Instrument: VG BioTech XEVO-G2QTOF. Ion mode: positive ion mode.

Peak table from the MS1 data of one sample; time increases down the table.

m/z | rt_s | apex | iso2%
175.118 | 51 | 1.1e3 | -
383.835 | 51 | 5.5e2 | -
484.719 | 51 | 4.8e2 | -
175.119 | 51 | 1.2e3 | -
167.022 | 51 | 9.4e2 | -
298.064 | 51 | 9.2e2 | -
484.709 | 51 | 7.8e2 | -
223.974 | 51 | 5.4e2 | -
348.772 | 52 | 1.4e3 | -
171.112 | 52 | 7.2e2 | -
342.105 | 52 | 7.1e2 | -
484.695 | 52 | 4.4e2 | -
105.110 | 52 | 1.2e3 | -
342.107 | 52 | 7.5e2 | -
177.094 | 52 | 7.3e2 | -
106.049 | 52 | 6.4e2 | -
309.058 | 52 | 9.8e2 | -
517.010 | 52 | 7.4e2 | 29
310.831 | 52 | 7.3e2 | -
120.068 | 52 | 8.7e2 | -
291.129 | 52 | 6.9e2 | -
231.135 | 52 | 1.0e3 | -
116.034 | 52 | 9.6e2 | -
517.000 | 52 | 7.2e2 | -
125.059 | 52 | 6.1e2 | -
74.023 | 52 | 4.5e2 | -
530.909 | 52 | 8.4e2 | -
291.133 | 52 | 8.1e2 | -
115.086 | 52 | 1.1e3 | -
159.078 | 52 | 8.4e2 | -
298.992 | 52 | 7.2e2 | -
132.113 | 52 | 6.7e2 | -
305.158 | 52 | 6.3e2 | -
88.039 | 52 | 4.5e2 | -
359.023 | 52 | 6.9e2 | -
186.015 | 52 | 6.3e2 | -
162.111 | 52 | 4.6e2 | -
98.060 | 53 | 6.2e2 | -
490.171 | 53 | 5.4e2 | -
81.033 | 53 | 5.1e2 | -
